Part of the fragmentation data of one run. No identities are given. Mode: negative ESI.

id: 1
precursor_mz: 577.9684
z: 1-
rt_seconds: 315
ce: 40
masses: [61.9884,87.9251,201.0713,202.0788,203.0869,210.8920,219.0831,249.9569,331.9594]
heights: [13,3,54,86,100,3,3,4,10]

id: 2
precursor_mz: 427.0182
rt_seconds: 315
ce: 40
masses: [59.0140,78.1082,104.0248,104.9700,123.9974,141.0170,201.0717,202.0788,203.0516,203.0872,367.7368]
heights: [12,3,3,2,3,14,34,82,4,100,3]

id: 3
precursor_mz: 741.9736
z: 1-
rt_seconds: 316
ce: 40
masses: [61.9884,143.9920,183.1087,201.0713,202.0558,202.0788,202.9785,203.0871,249.9555,331.9590,413.9602,518.3610]
heights: [14,6,3,50,6,87,3,100,4,6,4,3]

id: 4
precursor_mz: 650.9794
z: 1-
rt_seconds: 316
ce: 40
masses: [132.9824,201.0715,202.0788,202.9785,203.0875,240.9653,300.0441,322.9677,392.7544,404.9698,628.5978]
heights: [13,44,89,3,100,14,3,7,3,5,3]

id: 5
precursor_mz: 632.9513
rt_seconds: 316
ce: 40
masses: [59.0139,116.9730,141.0171,152.9168,167.7939,173.0732,178.0639,201.0712,202.0788,203.0526,203.0609,203.0871,222.9373,223.0205,304.9409,305.0234,308.1861,386.9370]
heights: [25,10,35,3,3,3,3,51,96,4,4,100,7,6,8,6,3,3]

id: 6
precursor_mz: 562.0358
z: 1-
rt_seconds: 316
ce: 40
masses: [78.0621,78.9592,96.9695,134.0472,192.9902,201.0718,202.0788,203.0869,211.0014,219.0809,304.1367,312.9503,429.9955,448.0051]
heights: [3,40,4,6,3,44,90,100,7,3,3,4,5,10]

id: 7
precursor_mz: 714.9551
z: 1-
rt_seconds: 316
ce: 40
masses: [59.0139,96.1228,116.9724,141.0169,201.0710,202.0788,203.0522,203.0869,222.9371,304.9383,305.0208,386.9421,413.3931,443.0800,452.7499]
heights: [6,3,4,10,44,86,3,100,8,4,4,6,3,3,4]

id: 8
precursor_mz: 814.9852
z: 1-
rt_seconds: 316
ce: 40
masses: [81.1101,99.8727,132.9823,166.0071,201.0718,202.0565,202.0788,203.0871,240.9652,322.9674,361.9756,486.9757,681.0119,693.8789,751.2850]
heights: [3,3,8,3,42,2,85,100,9,4,3,5,3,3,3]

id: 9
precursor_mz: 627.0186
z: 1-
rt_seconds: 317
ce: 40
masses: [59.0139,108.9378,170.8357,201.0713,202.0788,202.9775,203.0872,217.0037,299.0074,380.9287,440.4193,498.6604,555.1298,555.2492,592.0342]
heights: [6,3,4,50,91,3,100,11,5,3,3,3,3,3,3]

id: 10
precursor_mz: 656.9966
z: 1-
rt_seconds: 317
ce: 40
masses: [59.0139,93.0973,141.0177,201.0715,202.0788,203.0872,242.9276,246.9812,328.9844,342.4173,410.9874,450.6595,501.7267]
heights: [16,3,18,51,97,100,3,31,19,3,11,3,3]

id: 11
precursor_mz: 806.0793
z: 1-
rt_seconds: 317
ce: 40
masses: [78.9590,134.0477,157.0835,201.0713,202.0788,203.0874,293.8822,520.2598]
heights: [4,10,3,48,96,100,3,3]

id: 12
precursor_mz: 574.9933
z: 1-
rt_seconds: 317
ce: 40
masses: [59.0140,82.0352,118.8452,141.0172,201.0711,202.0788,203.0870,246.9816,328.9841,349.3684,410.9845,547.5557]
heights: [11,3,4,10,48,98,100,14,13,3,4,4]

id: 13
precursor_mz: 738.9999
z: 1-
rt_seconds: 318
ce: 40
masses: [54.9152,74.9472,141.0170,201.0716,202.0788,203.0521,203.0875,213.9386,214.9907,246.9823,316.3788,328.9857,719.6805,728.5240]
heights: [3,3,4,41,96,3,100,3,3,3,4,3,3,3]

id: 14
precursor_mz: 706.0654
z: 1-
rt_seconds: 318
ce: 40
masses: [60.9295,61.9885,78.9592,109.9305,149.1973,168.0283,201.0713,202.0788,203.0874,359.0436,365.0378,606.9318,706.0606]
heights: [3,6,4,3,3,4,57,99,100,4,3,5,7]

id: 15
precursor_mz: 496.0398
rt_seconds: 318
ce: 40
masses: [61.9885,64.9002,168.0283,201.0716,202.0788,202.9782,203.0873,250.0309,332.0338]
heights: [4,3,39,48,88,3,100,20,8]

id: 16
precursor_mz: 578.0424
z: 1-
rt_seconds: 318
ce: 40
masses: [78.9596,168.0282,201.0711,202.0788,203.0871,219.0811,250.0310,332.0351]
heights: [2,20,54,83,100,3,11,7]

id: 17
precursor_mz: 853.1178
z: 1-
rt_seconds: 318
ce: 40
masses: [78.9593,134.0476,201.0716,202.0788,203.0527,203.0609,203.0873,260.0875,312.9503,504.9110,636.6796,702.3008,731.0780]
heights: [8,5,51,89,4,4,100,3,3,3,3,3,3]

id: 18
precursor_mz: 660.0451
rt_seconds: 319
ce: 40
masses: [61.9886,102.0968,124.0622,168.0279,201.0714,202.0788,203.0868,250.0320,332.0335,426.9539,510.5097]
heights: [3,3,2,12,48,100,98,6,6,3,3]

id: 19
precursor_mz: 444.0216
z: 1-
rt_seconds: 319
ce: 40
masses: [61.9884,100.0406,168.0280,201.0715,202.0788,203.0874,211.8781,325.6966,359.0447,390.4099]
heights: [40,14,65,51,100,94,3,3,60,3]

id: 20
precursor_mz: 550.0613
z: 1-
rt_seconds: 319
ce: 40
masses: [100.0407,140.0334,147.1031,168.0277,201.0714,202.0555,202.0788,202.1027,203.0868,293.1574,359.0439,383.3947,419.9117,550.0652]
heights: [10,5,2,94,52,5,100,6,94,3,81,3,3,22]

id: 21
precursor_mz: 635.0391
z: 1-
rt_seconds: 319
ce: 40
masses: [61.9882,66.0561,121.1176,168.0281,201.0713,202.0788,202.9776,203.0870,253.0061,359.0444,530.5392,550.0609]
heights: [24,2,3,38,47,88,4,100,10,36,3,22]

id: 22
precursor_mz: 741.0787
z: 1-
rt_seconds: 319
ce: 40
masses: [100.0405,140.0329,168.0280,201.0715,202.0788,203.0874,358.9920,359.0446,421.0844,614.3395]
heights: [6,3,51,53,85,100,2,67,3,3]

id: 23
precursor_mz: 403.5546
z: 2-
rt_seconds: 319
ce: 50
masses: [75.6106,78.9594,134.0477,137.8339,160.4986,179.4377,187.7027,201.0713,202.0788,203.0871,219.0817,250.6447,278.2427,299.1487,332.4536,493.0280,561.1855]
heights: [3,9,4,3,3,3,3,50,93,100,3,3,3,3,3,3,3]

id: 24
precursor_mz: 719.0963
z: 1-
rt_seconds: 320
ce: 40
masses: [61.9885,65.9222,89.0171,146.0466,161.8353,168.0278,201.0715,202.0788,203.0869,219.0830,359.0450,445.4871,550.0602,560.7209]
heights: [5,3,3,7,2,17,59,95,100,3,12,3,5,3]

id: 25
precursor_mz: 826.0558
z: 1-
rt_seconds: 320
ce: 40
masses: [61.9883,91.8855,127.0058,162.9410,168.0281,201.0715,202.0788,203.0875,249.8676,340.0928,359.0440,444.0219,606.9257]
heights: [4,3,3,3,14,57,94,100,3,3,16,3,3]

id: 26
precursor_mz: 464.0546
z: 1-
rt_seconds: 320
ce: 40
masses: [50.8992,78.9595,110.9854,147.0977,201.0715,202.0788,203.0872,219.0823,241.0131,273.0393,310.2361,330.3096,438.1629]
heights: [3,11,12,3,51,97,100,3,5,33,2,3,2]

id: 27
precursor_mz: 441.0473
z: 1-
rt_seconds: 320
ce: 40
masses: [100.0405,168.0280,171.2165,201.0714,202.0788,203.0872,211.1471,359.0461,398.1235]
heights: [4,29,2,46,90,100,2,24,2]

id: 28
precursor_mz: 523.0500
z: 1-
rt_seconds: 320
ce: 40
masses: [168.0116,168.0278,180.8717,201.0714,202.0788,203.0870,359.0439,370.8221,439.1280]
heights: [3,17,3,52,96,100,23,3,3]

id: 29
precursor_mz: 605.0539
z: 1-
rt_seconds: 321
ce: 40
masses: [93.8908,132.0928,168.0283,201.0714,202.0788,203.0871,219.0814,353.1443,359.0428,441.0482]
heights: [2,3,10,46,86,100,3,3,13,3]

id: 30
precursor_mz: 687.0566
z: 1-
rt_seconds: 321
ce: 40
masses: [61.9886,168.0289,201.0716,202.0788,203.0875,273.9967,347.1632,359.0436,382.7711,413.1884,440.9730,507.1918]
heights: [5,7,51,86,100,3,3,10,3,2,3,3]

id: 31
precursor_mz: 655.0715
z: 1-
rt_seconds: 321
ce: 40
masses: [88.9274,174.1632,201.0715,202.0788,203.0873,360.9413]
heights: [3,3,51,87,100,3]

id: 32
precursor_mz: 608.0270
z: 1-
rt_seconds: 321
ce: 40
masses: [61.9887,110.0661,201.0715,202.0788,203.0876,277.7132,405.6974,469.5005]
heights: [8,3,53,100,94,3,3,4]

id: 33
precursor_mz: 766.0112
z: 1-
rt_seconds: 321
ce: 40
masses: [66.0698,168.0282,201.0718,202.0788,202.9768,203.0871,227.0599,273.9924,425.6920,437.9971]
heights: [3,5,50,95,4,100,4,9,4,3]

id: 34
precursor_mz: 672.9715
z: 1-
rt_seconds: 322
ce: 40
masses: [59.0138,61.9885,141.0172,201.0717,202.0788,203.0871,246.9823,259.9754,267.7241,295.2683,328.9844,345.0292]
heights: [6,5,10,65,96,100,7,3,3,3,6,5]

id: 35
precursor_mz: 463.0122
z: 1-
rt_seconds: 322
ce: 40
masses: [59.0141,174.9925,201.0713,202.0788,203.0867,217.0032,398.8453]
heights: [12,3,51,98,100,24,3]

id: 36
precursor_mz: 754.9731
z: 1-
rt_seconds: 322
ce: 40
masses: [59.0139,61.9884,141.0176,168.0288,201.0710,202.0413,202.0788,203.0872,246.9823,378.3521,508.9558,524.7624,606.9070]
heights: [4,4,4,4,45,3,86,100,5,3,3,3,3]

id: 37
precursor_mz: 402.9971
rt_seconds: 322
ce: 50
masses: [59.0142,61.9885,184.9883,201.0718,202.0788,202.9761,203.0872,238.9897,310.7020]
heights: [3,15,3,48,95,3,100,7,3]

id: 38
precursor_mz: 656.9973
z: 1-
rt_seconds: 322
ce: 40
masses: [59.0139,63.0451,141.0172,180.8248,201.0713,202.0788,203.0870,246.9808,247.8024,328.9851,410.9868]
heights: [11,3,16,3,52,91,100,20,3,18,6]

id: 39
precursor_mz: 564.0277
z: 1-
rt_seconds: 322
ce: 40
masses: [79.1048,88.9364,104.0098,154.0123,201.0716,202.0788,203.0872,219.0819,236.0156,318.0203]
heights: [3,3,3,17,52,100,99,4,9,7]

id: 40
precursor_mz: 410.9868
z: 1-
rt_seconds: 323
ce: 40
masses: [59.0138,141.0171,201.0712,202.0788,203.0872,219.0808,246.9817,328.9859]
heights: [14,7,44,94,100,3,14,3]

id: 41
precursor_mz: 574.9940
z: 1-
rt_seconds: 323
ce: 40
masses: [59.0139,73.9565,141.0173,157.0458,201.0499,201.0715,202.0788,203.0873,222.1685,246.9828,328.9856]
heights: [14,2,10,3,3,41,84,100,3,12,9]

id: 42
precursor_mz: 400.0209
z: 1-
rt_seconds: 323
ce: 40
masses: [59.0138,61.9883,114.0706,154.0124,201.0712,202.0788,203.0873,213.2141,236.0162]
heights: [4,3,3,25,61,100,97,3,17]

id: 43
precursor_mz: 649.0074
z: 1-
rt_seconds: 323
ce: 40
masses: [57.9606,59.0143,61.9886,201.0713,202.0788,203.0871,528.4641,634.9257]
heights: [3,5,8,55,99,100,3,3]

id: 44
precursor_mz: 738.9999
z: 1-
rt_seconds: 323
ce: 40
masses: [58.0838,59.0140,61.9889,89.8819,141.0174,201.0716,202.0788,203.0510,203.0870,219.0826,246.9811,328.9847,368.1801,410.9871,606.8123]
heights: [3,7,3,3,13,51,88,4,100,4,18,7,4,7,3]

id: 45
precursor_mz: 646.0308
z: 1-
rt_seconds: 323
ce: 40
masses: [61.9887,154.0124,190.9465,201.0718,202.0569,202.0788,203.0518,203.0874,236.0174,318.0194,400.1043,444.1603,547.8418]
heights: [3,14,3,64,3,100,4,100,9,6,4,3,4]

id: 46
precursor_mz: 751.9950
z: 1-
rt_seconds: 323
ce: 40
masses: [105.0604,154.0124,201.0718,202.0788,202.9779,203.0874,219.0818,254.8796,259.9772,341.9799,381.3748,401.1287,619.0565]
heights: [3,4,57,88,4,100,5,3,14,6,3,4,3]

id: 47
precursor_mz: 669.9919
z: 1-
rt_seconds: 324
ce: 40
masses: [68.0132,116.9339,123.9712,154.0117,201.0717,202.0788,203.0517,203.0871,259.9775,339.2791,341.9796,423.9829,454.7236,505.9928]
heights: [3,3,3,7,52,91,3,100,14,3,3,7,3,3]

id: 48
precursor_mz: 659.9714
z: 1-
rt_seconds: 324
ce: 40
masses: [61.9886,62.9729,143.9926,154.0134,160.8632,166.8714,168.0271,200.2487,201.0714,202.0788,203.0525,203.0875,219.0821,331.9609,396.8229]
heights: [14,3,4,4,3,3,4,4,61,100,3,99,4,7,3]

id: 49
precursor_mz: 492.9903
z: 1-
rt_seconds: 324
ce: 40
masses: [59.0141,96.0021,111.0932,141.0174,201.0717,202.0788,203.0872,246.9823,275.9160,295.0158,328.9858]
heights: [10,3,4,9,56,95,100,9,3,3,7]

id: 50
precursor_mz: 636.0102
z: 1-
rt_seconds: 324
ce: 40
masses: [61.9885,67.0872,143.9921,201.0713,202.0788,203.0875,339.1820,606.9285]
heights: [16,3,9,50,95,100,3,3]

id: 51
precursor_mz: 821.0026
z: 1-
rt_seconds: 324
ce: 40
masses: [59.0140,61.9885,138.1465,141.0175,201.0716,202.0788,203.0871,246.9820,410.9883,711.5610]
heights: [5,4,3,9,52,93,100,9,6,3]

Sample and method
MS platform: Thermo Orbitrap Exploris 120
Study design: Intestinal epithelial cell-specific TIGAR knockout mice were compared with floxed control mice to test whether accumulation of 6-phosphogluconate and lactate seen in TIGAR-knockout cells is conserved in vivo. Colon tissue from three mice per genotype was analysed by untargeted metabolomics.
Sample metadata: run type: pooled QC; method: QC scan range m/z 390-1050; chromatography: HILIC; Atlantis Premier BEH Z-HILIC Column (2.1 × 100 mm, 1.7 μm); material: Colon
Title: Untargeted metabolomics of the colon tissues from TIGARf/f mice and TIGARf/fVil1-Cre mice
Accession: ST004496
